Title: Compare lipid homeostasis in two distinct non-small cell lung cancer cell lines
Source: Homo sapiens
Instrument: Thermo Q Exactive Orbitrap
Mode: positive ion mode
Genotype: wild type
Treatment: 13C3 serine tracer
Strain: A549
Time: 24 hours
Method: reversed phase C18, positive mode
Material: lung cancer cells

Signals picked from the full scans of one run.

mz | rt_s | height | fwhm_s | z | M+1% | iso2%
399.3461 | 761 | 2.4e5 | 7 | - | - | -
842.6033 | 762 | 1.0e6 | 9 | 1 | 50 | 64
854.4797 | 762 | 8.9e5 | 7 | - | - | -
803.5707 | 762 | 6.3e5 | 7 | - | - | -
907.7716 | 762 | 4.8e5 | 10 | - | - | -
602.4884 | 762 | 4.8e5 | 24 | - | - | -
301.1405 | 762 | 2.7e5 | 12 | - | - | -
393.2956 | 762 | 6.6e5 | 8 | - | - | -
708.5101 | 762 | 6.5e5 | 6 | - | - | -
697.6501 | 762 | 6.3e5 | 6 | - | - | -
256.2996 | 762 | 5.7e5 | 314 | - | - | -
304.2991 | 762 | 4.4e5 | 12 | - | - | -
430.8875 | 762 | 3.4e5 | 18 | - | - | -
629.5494 | 763 | 2.0e6 | 6 | 1 | 46 | -
1498.1173 | 763 | 1.8e6 | 5 | 1 | 86 | 90
1522.1143 | 763 | 1.6e6 | 4 | 1 | 64 | -
814.5319 | 763 | 1.1e6 | 5 | - | - | -
1520.1009 | 763 | 9.5e5 | 3 | 1 | 88 | -
1544.1015 | 763 | 8.4e5 | 9 | 1 | 79 | -
624.2366 | 763 | 4.3e5 | 4 | - | - | -
1586.1393 | 764 | 4.4e5 | 11 | - | - | -
338.3412 | 764 | 4.3e5 | 87 | - | - | -
1006.8574 | 764 | 4.2e5 | 5 | - | - | -
816.6671 | 764 | 4.0e5 | 4 | - | - | -
1516.1214 | 765 | 2.5e6 | 5 | 1 | 61 | 45
1514.1120 | 765 | 1.9e6 | 5 | 1 | 74 | -
784.5230 | 765 | 1.2e6 | 7 | 1 | 57 | 43
1538.1049 | 765 | 1.1e6 | 5 | 1 | 64 | -
515.4120 | 765 | 1.0e6 | 7 | - | - | -
951.8109 | 765 | 8.6e5 | 41 | - | - | -
1536.0955 | 765 | 7.1e5 | 3 | - | - | -
1562.1424 | 765 | 6.7e5 | 10 | 1 | 114 | -
1525.1331 | 765 | 6.5e5 | 5 | - | - | -
639.5914 | 765 | 4.4e5 | 32 | - | - | -
1492.1313 | 766 | 2.7e6 | 4 | 1 | 96 | 107
734.6049 | 766 | 1.6e6 | 7 | - | - | -
850.6294 | 766 | 1.2e6 | 18 | 1 | 57 | -
613.5536 | 766 | 1.1e6 | 7 | - | - | -
680.3397 | 766 | 9.9e5 | 6 | - | - | -
340.0040 | 766 | 5.1e5 | 6 | - | - | -
537.3942 | 766 | 4.9e5 | 5 | - | - | -
1534.1778 | 766 | 2.1e6 | 5 | 1 | 121 | 99
784.3249 | 766 | 2.0e6 | 7 | 1 | 54 | -
1578.1410 | 766 | 1.3e6 | 7 | 1 | 135 | -
413.7849 | 766 | 6.7e5 | 7 | - | - | -
323.3303 | 766 | 6.5e5 | 6 | - | - | -
391.2838 | 766 | 4.6e5 | 303 | - | - | -
200.2422 | 766 | 3.4e5 | 5 | - | - | -
1204.4034 | 767 | 1.5e6 | 4 | 2 | 138 | -
974.6019 | 767 | 1.1e6 | 7 | - | - | -
861.7033 | 767 | 1.1e6 | 11 | 1 | 80 | -
1589.1695 | 767 | 1.0e6 | 5 | - | - | -
200.8844 | 767 | 6.3e5 | 7 | - | - | -
1598.2094 | 768 | 2.3e6 | 6 | 1 | 98 | 64
1564.1597 | 768 | 7.0e5 | 8 | - | - | -
621.6282 | 768 | 4.5e5 | 7 | - | - | -
738.5412 | 769 | 1.9e6 | 7 | 1 | 40 | -
1152.7135 | 769 | 1.0e6 | 8 | 1 | 58 | -
745.5576 | 769 | 4.6e5 | 8 | - | - | -
718.5363 | 769 | 4.2e5 | 8 | - | - | -
371.3152 | 769 | 3.5e5 | 268 | - | - | -
758.6051 | 770 | 2.3e6 | 15 | 1 | 51 | -
663.5783 | 770 | 9.8e5 | 5 | - | - | -
878.5855 | 770 | 8.5e5 | 4 | - | - | -
975.6067 | 770 | 6.1e5 | 12 | - | - | -
285.2419 | 770 | 4.3e5 | 6 | - | - | -
720.5868 | 771 | 4.7e5 | 9 | - | - | -
700.6465 | 771 | 4.1e5 | 5 | - | - | -
876.6468 | 771 | 3.4e5 | 7 | - | - | -
719.5757 | 771 | 3.3e5 | 8 | - | - | -
767.5782 | 772 | 1.4e6 | 7 | - | - | -
311.2576 | 772 | 7.7e5 | 15 | - | - | -
783.6359 | 772 | 7.4e5 | 6 | - | - | -
605.4539 | 772 | 3.4e5 | 7 | - | - | -
706.5375 | 772 | 3.3e5 | 11 | - | - | -
1467.0722 | 772 | 3.1e5 | 19 | - | - | -
832.5824 | 772 | 2.8e5 | 18 | - | - | -
226.0420 | 772 | 2.5e5 | 12 | - | - | -
816.5531 | 773 | 2.3e6 | 13 | 1 | 41 | -
895.5752 | 773 | 2.0e6 | 13 | 1 | 61 | 22
631.5653 | 773 | 1.3e6 | 8 | 1 | 40 | -
782.6011 | 773 | 1.3e6 | 8 | - | - | -
833.6998 | 773 | 8.6e5 | 7 | 1 | 57 | -
849.6267 | 773 | 8.4e5 | 33 | - | - | -
844.6183 | 773 | 8.3e5 | 7 | 1 | 55 | -
824.1068 | 773 | 7.0e5 | 7 | - | - | -
752.6362 | 773 | 6.4e5 | 5 | 1 | 47 | -
843.5833 | 773 | 5.1e5 | 11 | - | - | -
764.5581 | 773 | 3.8e5 | 13 | - | - | -
855.6824 | 773 | 3.4e5 | 5 | - | - | -
349.2585 | 773 | 3.2e5 | 32 | - | - | -
865.5681 | 773 | 2.9e5 | 17 | - | - | -
918.6163 | 774 | 1.8e6 | 10 | 1 | 50 | 19
852.5873 | 774 | 8.4e5 | 9 | - | - | -
921.5911 | 774 | 8.3e5 | 9 | 1 | 48 | -
873.6792 | 774 | 5.5e5 | 6 | 1 | 39 | -
853.6723 | 774 | 4.3e5 | 17 | 1 | 73 | -
607.5478 | 774 | 3.3e5 | 11 | - | - | -
586.5313 | 774 | 3.1e5 | 8 | - | - | -
884.6147 | 774 | 3.0e5 | 10 | - | - | -
